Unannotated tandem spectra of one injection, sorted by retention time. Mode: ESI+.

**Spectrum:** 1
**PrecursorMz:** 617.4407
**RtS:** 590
|mass|rel_int %|
|---|---|
|289.9425|6|
|331.9540|10|
|333.1702|19|
|351.9608|8|
|393.9691|18|
|413.9802|13|
|415.9729|15|
|455.9874|18|
|475.9914|21|
|477.9903|36|
|540.0075|100|
|558.0168|35|
|615.4247|9|
|617.4392|100|

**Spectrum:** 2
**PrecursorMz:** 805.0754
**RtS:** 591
|mass|rel_int %|
|---|---|
|115.0756|40|
|117.0914|100|
|175.1340|71|
|233.1756|39|
|389.2516|64|
|447.2939|89|
|505.3355|61|
|563.3812|61|
|621.4181|65|
|679.4616|54|
|737.5006|39|
|802.8903|62|
|803.2261|85|
|803.5585|68|

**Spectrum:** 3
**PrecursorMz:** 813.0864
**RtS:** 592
|mass|rel_int %|
|---|---|
|117.0911|92|
|157.1047|40|
|157.1228|52|
|175.1344|79|
|186.1241|55|
|233.1760|47|
|389.2498|82|
|447.2937|83|
|505.3369|100|
|563.3790|82|
|621.4201|84|
|679.4632|70|
|737.5028|63|
|795.5468|42|

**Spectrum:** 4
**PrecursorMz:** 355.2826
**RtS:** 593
|mass|rel_int %|
|---|---|
|353.2531|4|
|355.2833|100|

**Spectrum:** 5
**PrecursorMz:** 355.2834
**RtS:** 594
|mass|rel_int %|
|---|---|
|353.1929|4|
|355.2816|100|

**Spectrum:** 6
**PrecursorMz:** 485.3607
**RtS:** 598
|mass|rel_int %|
|---|---|
|201.0894|62|
|202.0949|14|
|284.2966|6|
|464.4111|7|
|466.4648|7|
|485.3615|100|

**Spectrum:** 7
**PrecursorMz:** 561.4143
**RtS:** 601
|mass|rel_int %|
|---|---|
|95.0880|1|
|173.1397|1|
|275.1242|7|
|276.1287|1|
|277.1410|1|
|279.1559|1|
|380.2389|1|
|389.2529|1|
|447.2975|1|
|503.3190|1|
|505.3374|1|
|558.4000|1|
|559.3976|6|
|561.4141|100|

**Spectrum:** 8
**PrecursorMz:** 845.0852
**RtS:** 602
|mass|rel_int %|
|---|---|
|99.0807|4|
|117.0902|4|
|157.1047|3|
|186.1254|5|
|389.2512|6|
|447.2940|7|
|505.3345|6|
|563.3771|5|
|621.4163|5|
|679.4665|6|
|737.5067|4|
|795.5458|5|
|843.5779|8|
|845.0858|100|

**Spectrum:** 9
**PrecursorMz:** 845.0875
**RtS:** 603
|mass|rel_int %|
|---|---|
|117.0913|5|
|157.1230|3|
|175.1338|4|
|186.1246|5|
|389.2499|7|
|447.2927|7|
|505.3365|7|
|563.3787|7|
|621.4186|6|
|679.4626|7|
|737.5009|5|
|795.5486|4|
|843.5758|11|
|845.0854|100|

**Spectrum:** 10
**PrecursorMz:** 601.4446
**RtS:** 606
|mass|rel_int %|
|---|---|
|315.1597|3|
|317.1726|100|
|318.1771|21|
|319.1829|3|
|599.4379|4|
|601.4448|39|

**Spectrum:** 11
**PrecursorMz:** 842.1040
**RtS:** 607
|mass|rel_int %|
|---|---|
|117.0916|100|
|157.1075|35|
|175.1327|59|
|186.1240|64|
|233.1741|41|
|389.2514|43|
|447.2930|66|
|505.3333|65|
|563.3751|60|
|621.4141|57|
|679.4630|44|
|737.5018|56|
|738.5028|45|
|795.5464|39|

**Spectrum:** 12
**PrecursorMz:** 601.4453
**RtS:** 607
|mass|rel_int %|
|---|---|
|317.1728|100|
|318.1754|20|
|411.3629|23|
|412.3664|8|
|601.4443|33|

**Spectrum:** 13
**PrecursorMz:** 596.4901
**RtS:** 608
|mass|rel_int %|
|---|---|
|149.0953|4|
|151.1118|4|
|153.0921|5|
|167.1067|10|
|195.1024|22|
|196.1051|4|
|277.1793|7|
|295.1909|4|
|315.1554|4|
|317.1728|37|
|411.3629|100|
|412.3654|20|

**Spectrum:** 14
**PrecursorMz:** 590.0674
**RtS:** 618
|mass|rel_int %|
|---|---|
|155.0801|6|
|174.0713|8|
|203.0945|17|
|209.0317|6|
|232.1144|8|
|249.0599|10|
|305.1728|11|
|333.2037|12|
|389.2565|7|
|505.3396|6|
|539.2733|6|
|563.3857|7|
|587.4301|8|
|590.0682|100|

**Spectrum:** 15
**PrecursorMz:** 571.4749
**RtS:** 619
|mass|rel_int %|
|---|---|
|117.0915|4|
|175.1334|4|
|261.1158|3|
|261.1466|13|
|411.3638|100|
|412.3663|26|
|413.3687|7|

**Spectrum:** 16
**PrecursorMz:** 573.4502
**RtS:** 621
|mass|rel_int %|
|---|---|
|87.0451|4|
|108.0864|6|
|117.0924|3|
|261.1464|100|
|262.1500|14|
|289.1752|4|
|411.3623|23|
|412.3673|9|
|447.2919|4|
|573.4517|57|

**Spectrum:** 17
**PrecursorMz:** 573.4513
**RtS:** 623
|mass|rel_int %|
|---|---|
|108.0854|5|
|175.1325|6|
|261.1106|7|
|261.1476|100|
|262.1497|20|
|275.1639|5|
|289.1769|16|
|317.2058|4|
|411.3617|12|
|571.4375|6|
|573.4519|81|

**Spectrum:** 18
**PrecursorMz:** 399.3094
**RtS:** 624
|mass|rel_int %|
|---|---|
|95.0847|3|
|105.0708|3|
|115.9654|3|
|144.1381|8|
|145.1013|2|
|396.4211|32|
|397.2937|7|
|397.3462|15|
|397.4241|10|
|399.3081|100|

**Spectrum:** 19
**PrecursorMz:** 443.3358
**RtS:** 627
|mass|rel_int %|
|---|---|
|95.0865|4|
|179.0671|4|
|315.1033|4|
|389.1719|5|
|441.3204|7|
|441.3726|6|
|443.3350|100|

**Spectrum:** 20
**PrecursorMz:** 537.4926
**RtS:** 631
|mass|rel_int %|
|---|---|
|95.0868|5|
|133.1014|7|
|250.1509|9|
|250.2549|9|
|262.2530|100|
|263.2571|18|
|280.2623|19|
|281.2678|6|
|336.8019|8|
|354.8138|6|
|381.8011|11|
|415.8029|5|
|426.7989|15|
|489.8039|5|

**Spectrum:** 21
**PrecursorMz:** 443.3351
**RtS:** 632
|mass|rel_int %|
|---|---|
|95.0893|3|
|315.1006|4|
|389.1692|4|
|441.3100|6|
|443.3366|100|

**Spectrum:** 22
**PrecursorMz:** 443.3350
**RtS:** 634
|mass|rel_int %|
|---|---|
|179.0670|4|
|259.0348|5|
|315.0954|4|
|343.1454|2|
|389.1739|2|
|440.5120|3|
|441.3156|6|
|443.3356|100|

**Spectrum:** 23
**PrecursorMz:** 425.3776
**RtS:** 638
|mass|rel_int %|
|---|---|
|109.0997|9|
|134.9828|8|
|137.0955|8|
|149.0963|13|
|152.9950|30|
|162.9789|24|
|163.1120|20|
|165.0917|100|
|177.0920|20|
|180.9904|66|
|191.1073|17|
|198.9996|12|
|205.1230|11|
|233.1542|9|

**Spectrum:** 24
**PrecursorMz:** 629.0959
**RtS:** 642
|mass|rel_int %|
|---|---|
|174.0722|9|
|232.1144|11|
|249.0630|9|
|317.1725|33|
|318.1723|8|
|389.2510|10|
|447.2938|9|
|467.3098|8|
|505.3366|11|
|563.3761|11|
|621.4166|10|
|625.5038|8|
|626.5109|14|
|629.0964|100|

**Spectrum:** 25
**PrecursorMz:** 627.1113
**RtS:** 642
|mass|rel_int %|
|---|---|
|174.0736|11|
|203.0910|7|
|232.1152|11|
|317.1721|24|
|389.2492|7|
|447.2972|8|
|505.3318|7|
|542.0082|8|
|563.3754|8|
|621.4232|7|
|623.0317|9|
|624.0337|100|
|625.0377|16|
|625.5048|31|

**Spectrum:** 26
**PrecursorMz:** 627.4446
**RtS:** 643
|mass|rel_int %|
|---|---|
|117.0917|9|
|174.0746|13|
|203.0922|13|
|232.1159|21|
|317.1728|13|
|389.2529|16|
|447.2924|16|
|496.3309|9|
|505.3363|14|
|563.3748|12|
|621.4187|15|
|624.0329|100|
|625.0339|17|
|625.5025|40|

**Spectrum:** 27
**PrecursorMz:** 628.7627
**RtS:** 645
|mass|rel_int %|
|---|---|
|117.0909|6|
|174.0731|10|
|203.0943|9|
|232.1142|7|
|249.0614|7|
|261.1371|6|
|409.2674|7|
|438.2952|7|
|447.2958|14|
|467.3114|9|
|505.3348|10|
|621.4243|11|
|625.5010|9|
|628.7626|100|

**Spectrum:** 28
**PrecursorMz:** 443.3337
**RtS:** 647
|mass|rel_int %|
|---|---|
|259.0359|5|
|315.1004|5|
|333.1029|2|
|389.1707|5|
|441.3176|4|
|443.3363|100|

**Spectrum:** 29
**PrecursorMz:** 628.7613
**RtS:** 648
|mass|rel_int %|
|---|---|
|117.0913|5|
|174.0734|8|
|175.0677|6|
|203.0945|6|
|204.0930|7|
|380.2471|6|
|389.2531|7|
|447.2936|6|
|467.3130|6|
|505.3358|6|
|563.3820|6|
|621.4226|8|
|625.4960|5|
|628.7620|100|

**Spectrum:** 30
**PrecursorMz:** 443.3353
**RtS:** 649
|mass|rel_int %|
|---|---|
|259.0359|4|
|315.0978|6|
|333.1094|5|
|389.1719|6|
|441.3215|6|
|443.3369|100|

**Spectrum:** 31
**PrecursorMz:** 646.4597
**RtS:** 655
|mass|rel_int %|
|---|---|
|117.0920|58|
|175.1327|43|
|186.1248|39|
|313.2018|41|
|317.1762|43|
|380.2464|60|
|389.2516|55|
|409.2706|47|
|438.2893|63|
|447.2946|100|
|467.3073|40|
|505.3374|64|
|563.3771|56|
|621.4181|86|

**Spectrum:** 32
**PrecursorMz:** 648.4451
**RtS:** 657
|mass|rel_int %|
|---|---|
|117.0910|6|
|175.1328|5|
|186.1236|5|
|337.1066|13|
|380.2456|5|
|389.2520|7|
|409.2673|5|
|438.2886|6|
|447.2964|8|
|467.3085|5|
|505.3354|9|
|563.3768|7|
|621.4172|8|
|648.4447|100|

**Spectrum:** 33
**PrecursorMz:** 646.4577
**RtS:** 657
|mass|rel_int %|
|---|---|
|117.0902|76|
|174.0731|47|
|175.1339|43|
|232.1145|44|
|313.2010|44|
|380.2457|69|
|389.2513|86|
|409.2701|53|
|438.2901|69|
|447.2924|100|
|467.3076|64|
|505.3359|92|
|563.3753|75|
|621.4162|72|

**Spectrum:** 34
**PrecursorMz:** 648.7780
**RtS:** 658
|mass|rel_int %|
|---|---|
|117.0900|11|
|337.1062|18|
|351.2238|7|
|389.2535|12|
|409.2713|10|
|438.2874|9|
|447.2928|16|
|467.3104|11|
|496.3287|7|
|505.3333|14|
|525.3549|8|
|563.3788|13|
|621.4218|13|
|648.7786|100|

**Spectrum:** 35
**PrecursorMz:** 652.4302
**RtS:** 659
|mass|rel_int %|
|---|---|
|174.0706|24|
|203.0939|29|
|209.0329|16|
|232.1169|18|
|247.0492|14|
|337.1053|88|
|365.1480|21|
|423.1879|16|
|505.3370|16|
|563.3782|25|
|621.4195|26|
|648.7792|88|
|649.1132|100|
|649.4436|45|

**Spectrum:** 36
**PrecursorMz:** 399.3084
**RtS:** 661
|mass|rel_int %|
|---|---|
|105.0303|3|
|105.0708|3|
|109.1030|5|
|116.9698|3|
|119.0821|3|
|133.9726|3|
|147.1161|11|
|161.1314|3|
|175.1469|3|
|396.4189|15|
|397.2897|3|
|397.3840|4|
|397.4221|8|
|399.3085|100|

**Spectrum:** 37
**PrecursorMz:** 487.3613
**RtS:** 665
|mass|rel_int %|
|---|---|
|485.3458|11|
|487.3605|100|

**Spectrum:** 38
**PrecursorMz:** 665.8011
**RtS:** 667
|mass|rel_int %|
|---|---|
|115.0750|41|
|117.0924|47|
|174.0716|46|
|232.1158|41|
|380.2523|51|
|389.2517|51|
|438.2889|55|
|447.2922|76|
|467.3086|58|
|496.3303|42|
|505.3376|38|
|563.3779|57|
|621.4212|45|
|663.4586|100|

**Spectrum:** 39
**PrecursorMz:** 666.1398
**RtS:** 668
|mass|rel_int %|
|---|---|
|115.0753|51|
|117.0923|46|
|157.1038|46|
|175.1324|56|
|380.2451|50|
|389.2523|49|
|409.2733|66|
|438.2899|48|
|447.2893|100|
|496.3287|66|
|505.3418|47|
|563.3735|76|
|621.4205|83|
|663.4676|65|

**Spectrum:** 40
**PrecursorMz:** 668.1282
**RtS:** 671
|mass|rel_int %|
|---|---|
|175.1337|7|
|331.2107|7|
|371.2429|7|
|380.2430|8|
|389.2525|12|
|409.2674|13|
|438.2864|11|
|447.2947|13|
|467.3111|10|
|496.3300|9|
|505.3353|13|
|563.3782|11|
|621.4199|11|
|668.1266|100|

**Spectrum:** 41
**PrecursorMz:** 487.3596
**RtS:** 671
|mass|rel_int %|
|---|---|
|115.9653|12|
|117.9592|5|
|485.3500|7|
|487.3617|100|

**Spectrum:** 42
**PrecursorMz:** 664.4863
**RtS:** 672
|mass|rel_int %|
|---|---|
|117.0919|84|
|380.2459|45|
|389.2505|58|
|409.2681|74|
|438.2931|85|
|438.7892|42|
|447.2926|100|
|467.3130|70|
|496.3347|47|
|496.8374|47|
|505.3365|86|
|525.3541|38|
|563.3769|66|
|621.4163|81|

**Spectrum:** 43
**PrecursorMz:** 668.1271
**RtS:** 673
|mass|rel_int %|
|---|---|
|117.0918|8|
|175.1322|8|
|380.2455|7|
|389.2502|9|
|409.2698|10|
|438.2895|14|
|447.2931|16|
|467.3118|15|
|496.3339|8|
|496.8337|6|
|505.3361|13|
|563.3745|11|
|621.4205|11|
|668.1254|100|

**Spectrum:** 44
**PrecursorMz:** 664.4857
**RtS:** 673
|mass|rel_int %|
|---|---|
|117.0915|65|
|175.1324|57|
|186.1244|38|
|380.2448|36|
|389.2518|70|
|409.2697|62|
|438.2918|63|
|447.2946|100|
|467.3087|53|
|467.8128|37|
|496.3279|50|
|505.3365|90|
|563.3752|52|
|621.4161|58|

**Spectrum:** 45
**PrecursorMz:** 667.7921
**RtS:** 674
|mass|rel_int %|
|---|---|
|117.0909|5|
|157.1038|4|
|175.1338|4|
|380.2455|6|
|389.2509|8|
|409.2687|6|
|438.2879|6|
|438.7929|4|
|447.2939|9|
|467.3102|4|
|505.3348|8|
|563.3757|7|
|621.4182|7|
|667.7928|100|

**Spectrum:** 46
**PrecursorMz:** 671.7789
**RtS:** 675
|mass|rel_int %|
|---|---|
|174.0725|12|
|203.0932|9|
|209.0308|11|
|232.1159|9|
|261.1326|10|
|423.1870|8|
|447.2921|8|
|563.3780|8|
|621.4201|9|
|667.7988|10|
|668.1259|100|
|668.4610|87|
|668.7983|39|
|669.1269|12|

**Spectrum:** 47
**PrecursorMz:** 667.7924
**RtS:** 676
|mass|rel_int %|
|---|---|
|117.0916|6|
|175.1340|4|
|380.2448|5|
|389.2526|6|
|409.2687|6|
|438.2900|6|
|447.2927|8|
|467.3136|6|
|496.3314|5|
|505.3345|8|
|525.3524|3|
|563.3784|7|
|621.4194|8|
|667.7911|100|

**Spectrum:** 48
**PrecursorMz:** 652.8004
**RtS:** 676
|mass|rel_int %|
|---|---|
|87.0439|11|
|99.0811|11|
|108.0863|34|
|117.0917|29|
|137.1071|24|
|157.1222|15|
|175.1333|23|
|195.1483|10|
|233.1780|14|
|337.1065|100|
|338.1098|19|
|447.2934|13|
|505.3351|9|
|563.3749|12|

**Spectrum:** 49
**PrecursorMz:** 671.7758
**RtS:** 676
|mass|rel_int %|
|---|---|
|174.0720|9|
|232.1136|7|
|249.0630|7|
|423.1921|10|
|481.2324|6|
|505.3367|7|
|539.2772|6|
|563.3778|5|
|621.4188|10|
|667.7949|17|
|668.1263|100|
|668.4599|80|
|668.7926|37|
|669.1296|15|

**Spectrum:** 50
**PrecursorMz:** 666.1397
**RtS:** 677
|mass|rel_int %|
|---|---|
|117.0909|56|
|175.1341|41|
|186.1237|41|
|380.2475|83|
|389.2519|90|
|409.2675|69|
|438.2888|80|
|438.7953|41|
|447.2921|100|
|467.3108|66|
|505.3352|82|
|525.3488|45|
|563.3776|95|
|621.4175|90|

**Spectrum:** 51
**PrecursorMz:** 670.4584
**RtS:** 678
|mass|rel_int %|
|---|---|
|667.4568|93|
|667.7925|100|
|668.1265|70|
|668.4615|33|
|668.7967|11|

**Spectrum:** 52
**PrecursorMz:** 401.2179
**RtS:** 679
|mass|rel_int %|
|---|---|
|116.9731|9|
|117.9613|5|
|147.1170|10|
|163.0740|6|
|191.1430|9|
|248.0707|11|
|264.1021|15|
|271.1131|7|
|352.6808|50|
|353.1826|14|
|353.6790|16|
|354.1845|7|
|399.2434|7|
|399.3094|100|

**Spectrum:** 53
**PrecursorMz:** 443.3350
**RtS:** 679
|mass|rel_int %|
|---|---|
|147.1169|7|
|264.1021|12|
|266.0931|7|
|271.1124|5|
|315.0982|6|
|324.6509|6|
|333.1120|8|
|352.6786|100|
|353.1825|52|
|353.6797|58|
|354.1798|23|
|354.6763|9|
|389.1711|7|
|443.3344|89|

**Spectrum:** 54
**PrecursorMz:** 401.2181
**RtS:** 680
|mass|rel_int %|
|---|---|
|115.9646|8|
|116.9707|8|
|117.9593|6|
|147.1189|8|
|191.1449|6|
|248.0706|7|
|250.0657|5|
|264.1021|12|
|325.1500|6|
|344.6653|6|
|352.6791|39|
|353.1797|16|
|353.6773|13|
|399.3077|100|

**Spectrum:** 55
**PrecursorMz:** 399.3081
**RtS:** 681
|mass|rel_int %|
|---|---|
|109.0993|3|
|115.9636|5|
|116.9711|3|
|147.1155|4|
|191.1442|7|
|246.0873|4|
|248.0686|4|
|264.1012|7|
|325.1465|4|
|352.6826|23|
|353.1812|9|
|353.6784|7|
|397.2964|5|
|399.3079|100|

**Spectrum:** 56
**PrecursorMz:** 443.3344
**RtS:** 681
|mass|rel_int %|
|---|---|
|147.1190|6|
|179.0704|6|
|259.0334|5|
|264.1048|8|
|315.0973|9|
|324.6512|6|
|352.6793|64|
|353.1808|32|
|353.6796|42|
|354.1837|14|
|354.6794|6|
|389.1682|12|
|403.2028|6|
|443.3349|100|

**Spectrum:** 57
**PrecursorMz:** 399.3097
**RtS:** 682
|mass|rel_int %|
|---|---|
|115.9642|12|
|116.9723|2|
|119.0846|3|
|133.9760|4|
|147.1177|3|
|161.1318|3|
|175.1496|3|
|191.1416|4|
|248.0704|4|
|264.1023|4|
|352.6794|15|
|353.1842|5|
|397.2899|4|
|399.3086|100|

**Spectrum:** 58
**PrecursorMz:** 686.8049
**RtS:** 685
|mass|rel_int %|
|---|---|
|117.0920|6|
|313.2010|8|
|351.2220|9|
|389.2484|8|
|409.2682|8|
|447.2958|9|
|448.2982|7|
|505.3334|13|
|525.3508|6|
|554.3718|6|
|563.3772|9|
|621.4274|6|
|679.4609|12|
|686.8043|100|

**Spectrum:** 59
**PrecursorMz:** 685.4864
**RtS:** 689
|mass|rel_int %|
|---|---|
|117.0913|90|
|175.1341|66|
|331.2095|46|
|380.2477|48|
|389.2494|88|
|409.2666|98|
|438.2894|94|
|447.2932|87|
|467.3086|89|
|496.3329|44|
|505.3383|73|
|563.3753|81|
|621.4160|94|
|679.4556|100|

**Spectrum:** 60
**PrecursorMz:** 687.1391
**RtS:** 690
|mass|rel_int %|
|---|---|
|117.0909|6|
|313.1982|4|
|380.2480|5|
|389.2524|5|
|409.2661|6|
|438.2897|6|
|447.2921|8|
|467.3109|5|
|496.3316|6|
|505.3367|8|
|563.3774|5|
|621.4165|7|
|679.4594|9|
|687.1388|100|

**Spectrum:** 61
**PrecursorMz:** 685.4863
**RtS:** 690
|mass|rel_int %|
|---|---|
|117.0909|61|
|175.1336|52|
|380.2461|55|
|389.2510|68|
|409.2697|78|
|438.2878|86|
|447.2931|100|
|467.3102|81|
|496.3322|63|
|496.8319|46|
|505.3331|70|
|563.3741|85|
|621.4175|65|
|679.4592|88|

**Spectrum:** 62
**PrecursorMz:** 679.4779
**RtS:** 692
|mass|rel_int %|
|---|---|
|117.0905|26|
|175.1342|21|
|337.1057|46|
|365.1366|100|
|366.1411|20|
|389.2517|25|
|409.2665|16|
|438.2876|22|
|447.2920|26|
|467.3145|16|
|505.3336|28|
|525.3519|19|
|563.3810|16|
|621.4160|21|

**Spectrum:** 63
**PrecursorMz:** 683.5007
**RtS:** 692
|mass|rel_int %|
|---|---|
|117.0914|44|
|175.1338|57|
|380.2474|60|
|389.2513|71|
|409.2677|62|
|409.7706|44|
|438.2888|86|
|447.2920|100|
|467.3116|65|
|467.8156|47|
|505.3360|71|
|563.3808|48|
|621.4221|70|
|679.4615|69|

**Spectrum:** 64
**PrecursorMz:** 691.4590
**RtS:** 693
|mass|rel_int %|
|---|---|
|174.0720|25|
|203.0944|10|
|209.0283|10|
|233.1129|11|
|249.0644|16|
|307.1050|15|
|365.1472|13|
|621.4238|17|
|679.4647|13|
|687.1382|11|
|687.4753|19|
|687.8064|100|
|688.1423|64|
|688.4805|38|

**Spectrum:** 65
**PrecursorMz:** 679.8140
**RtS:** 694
|mass|rel_int %|
|---|---|
|117.0906|27|
|175.1337|30|
|337.1053|59|
|365.1353|100|
|366.1410|24|
|389.2498|33|
|409.2693|27|
|438.2901|39|
|447.2929|35|
|467.3092|31|
|496.3305|24|
|505.3353|28|
|563.3813|24|
|621.4230|22|

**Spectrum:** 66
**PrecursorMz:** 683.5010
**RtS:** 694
|mass|rel_int %|
|---|---|
|117.0913|69|
|380.2461|70|
|389.2532|67|
|409.2683|100|
|438.2888|91|
|438.7896|61|
|447.2935|86|
|467.3108|83|
|496.3312|80|
|505.3380|98|
|525.3503|56|
|563.3784|69|
|621.4218|87|
|679.4591|87|

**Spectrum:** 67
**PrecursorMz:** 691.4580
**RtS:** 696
|mass|rel_int %|
|---|---|
|174.0745|11|
|204.0900|10|
|249.0619|14|
|261.1355|9|
|307.1074|14|
|365.1468|13|
|423.1905|12|
|563.3763|10|
|679.4482|12|
|687.4766|22|
|687.8087|100|
|688.1450|81|
|688.4777|37|
|688.8162|11|

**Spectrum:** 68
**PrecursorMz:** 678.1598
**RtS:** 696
|mass|rel_int %|
|---|---|
|175.1332|12|
|186.1242|12|
|337.1044|39|
|365.1368|100|
|366.1419|20|
|380.2421|13|
|389.2514|21|
|409.2668|13|
|438.2858|20|
|447.2921|16|
|467.3095|20|
|496.3305|14|
|505.3338|16|
|525.3480|12|

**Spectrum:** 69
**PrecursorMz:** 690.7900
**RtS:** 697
|mass|rel_int %|
|---|---|
|174.0742|4|
|686.8090|10|
|687.1395|99|
|687.4737|100|
|687.8066|60|
|688.1414|20|
|688.4768|7|

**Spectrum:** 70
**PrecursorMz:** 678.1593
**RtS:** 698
|mass|rel_int %|
|---|---|
|117.0917|16|
|175.1342|14|
|337.1054|51|
|365.1363|100|
|366.1420|25|
|389.2493|17|
|409.2677|20|
|438.2920|18|
|438.7916|13|
|447.2891|23|
|467.3051|13|
|505.3350|16|
|525.3560|12|
|554.3773|15|

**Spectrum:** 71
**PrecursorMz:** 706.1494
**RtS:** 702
|mass|rel_int %|
|---|---|
|115.0765|8|
|117.0916|6|
|157.1075|5|
|174.0724|5|
|365.1369|85|
|366.1398|19|
|409.2723|9|
|447.2887|7|
|467.8035|5|
|503.3196|5|
|505.3375|7|
|563.3750|6|
|621.4148|5|
|706.1522|100|

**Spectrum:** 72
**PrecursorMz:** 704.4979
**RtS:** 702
|mass|rel_int %|
|---|---|
|175.1344|12|
|186.1238|14|
|233.1725|6|
|273.1827|7|
|313.1980|7|
|365.1375|100|
|366.1428|21|
|389.2550|7|
|409.2695|8|
|467.3044|11|
|496.3354|10|
|496.8380|10|
|505.3308|8|
|563.3789|9|

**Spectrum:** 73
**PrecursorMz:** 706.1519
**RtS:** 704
|mass|rel_int %|
|---|---|
|117.0911|6|
|157.1046|5|
|365.1354|57|
|366.1376|14|
|380.2446|5|
|438.2895|8|
|438.7884|5|
|447.2944|7|
|505.3416|8|
|563.3718|6|
|621.4146|8|
|679.4609|7|
|680.4612|5|
|706.1512|100|

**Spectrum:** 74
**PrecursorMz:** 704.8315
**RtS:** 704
|mass|rel_int %|
|---|---|
|117.0886|12|
|175.1307|11|
|365.1371|100|
|366.1404|29|
|380.2507|12|
|389.2503|13|
|409.2680|13|
|438.2926|21|
|447.2917|18|
|467.3026|12|
|496.3284|12|
|496.8279|13|
|505.3309|13|
|563.3699|10|

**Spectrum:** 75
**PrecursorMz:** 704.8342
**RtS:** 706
|mass|rel_int %|
|---|---|
|99.0813|13|
|365.1372|100|
|366.1364|16|
|409.2711|18|
|438.2878|23|
|447.2952|16|
|467.8232|10|
|496.3336|14|
|505.3366|20|
|525.3547|14|
|525.8560|11|
|563.3782|10|
|621.4167|19|
|679.4579|16|

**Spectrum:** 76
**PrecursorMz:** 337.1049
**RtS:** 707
|mass|rel_int %|
|---|---|
|335.1842|26|
|337.1046|100|

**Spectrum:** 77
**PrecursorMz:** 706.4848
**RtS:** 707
|mass|rel_int %|
|---|---|
|365.1349|25|
|366.1411|5|
|380.2477|5|
|409.2664|4|
|409.7706|5|
|438.2898|6|
|438.7904|5|
|447.2943|8|
|467.3058|7|
|496.3309|6|
|505.3332|6|
|621.4179|5|
|679.4656|5|
|706.4870|100|

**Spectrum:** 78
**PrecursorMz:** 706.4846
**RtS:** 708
|mass|rel_int %|
|---|---|
|175.1324|5|
|365.1365|20|
|389.2520|5|
|409.2659|6|
|409.7706|4|
|438.2872|5|
|447.2920|6|
|467.3093|6|
|496.3237|6|
|505.3364|4|
|525.3527|4|
|621.4194|6|
|679.4618|6|
|706.4859|100|

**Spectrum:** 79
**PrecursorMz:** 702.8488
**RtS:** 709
|mass|rel_int %|
|---|---|
|117.0914|46|
|365.1372|100|
|380.2466|49|
|409.2674|67|
|438.2920|67|
|447.2954|82|
|467.3103|79|
|467.8163|46|
|496.3299|47|
|505.3358|52|
|525.3519|65|
|563.3757|66|
|621.4164|43|
|679.4613|69|

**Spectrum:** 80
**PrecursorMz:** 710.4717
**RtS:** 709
|mass|rel_int %|
|---|---|
|365.0887|3|
|365.1339|39|
|366.1384|8|
|706.1595|3|
|706.4861|16|
|706.7435|3|
|706.8212|100|
|707.1544|56|
|707.4883|29|
|707.5706|5|
|707.8264|10|

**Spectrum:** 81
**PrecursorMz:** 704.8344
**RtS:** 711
|mass|rel_int %|
|---|---|
|117.0910|49|
|365.1357|100|
|380.2459|31|
|389.2510|45|
|409.2678|38|
|438.2897|73|
|447.2951|54|
|467.3120|38|
|496.3292|32|
|505.3417|33|
|525.3523|37|
|563.3761|44|
|621.4158|36|
|679.4611|47|

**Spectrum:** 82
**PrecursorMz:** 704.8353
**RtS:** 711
|mass|rel_int %|
|---|---|
|117.0911|32|
|365.1349|100|
|380.2460|35|
|389.2524|40|
|409.2662|36|
|438.2888|46|
|447.2917|46|
|467.3117|52|
|496.3290|34|
|505.3353|41|
|525.3516|46|
|563.3776|30|
|621.4182|39|
|679.4650|46|

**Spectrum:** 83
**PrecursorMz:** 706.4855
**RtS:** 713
|mass|rel_int %|
|---|---|
|117.0912|3|
|365.1368|9|
|389.2486|3|
|409.2683|6|
|409.7674|3|
|438.2893|5|
|447.2927|5|
|467.3091|5|
|496.3286|5|
|505.3365|4|
|525.3535|4|
|563.3773|5|
|621.4175|3|
|706.4866|100|

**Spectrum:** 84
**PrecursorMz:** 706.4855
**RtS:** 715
|mass|rel_int %|
|---|---|
|365.1365|9|
|389.2520|3|
|409.2660|5|
|438.2870|6|
|447.2926|5|
|467.3077|4|
|467.8087|3|
|496.3313|4|
|505.3329|4|
|525.3526|3|
|563.3796|4|
|621.4211|4|
|679.4583|4|
|706.4859|100|

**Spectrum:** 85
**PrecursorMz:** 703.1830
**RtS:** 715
|mass|rel_int %|
|---|---|
|117.0917|57|
|365.1371|61|
|380.2484|63|
|389.2511|65|
|409.2655|87|
|438.2881|72|
|438.7928|51|
|447.2920|67|
|467.3119|100|
|496.3338|56|
|505.3351|77|
|554.3749|50|
|563.3791|56|
|679.4594|70|

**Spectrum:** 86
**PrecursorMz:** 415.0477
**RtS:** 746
|mass|rel_int %|
|---|---|
|105.0343|36|
|149.0597|100|
|150.0625|5|
|150.9839|9|
|168.9939|6|
|195.0116|8|
|212.9834|12|
|220.9892|4|
|230.9917|5|
|238.9981|18|
|265.0183|7|
|283.0266|26|
|284.0303|5|
|415.0464|6|

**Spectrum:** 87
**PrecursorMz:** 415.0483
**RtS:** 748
|mass|rel_int %|
|---|---|
|105.0343|39|
|149.0599|100|
|150.0632|11|
|150.9829|8|
|168.9965|4|
|195.0073|7|
|212.9848|10|
|230.9950|5|
|238.9991|16|
|265.0179|5|
|283.0252|22|
|284.0356|5|

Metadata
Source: Homo sapiens
Acquired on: maXis
Preparation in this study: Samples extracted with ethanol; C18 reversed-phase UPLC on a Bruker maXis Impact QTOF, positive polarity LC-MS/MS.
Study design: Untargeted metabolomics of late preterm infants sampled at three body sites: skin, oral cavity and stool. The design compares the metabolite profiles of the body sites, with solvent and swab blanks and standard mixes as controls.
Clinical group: healthy late preterm infant
Material: oral cavity swab
Method: C18 RP-UPLC maXis Impact positive mode
Accession: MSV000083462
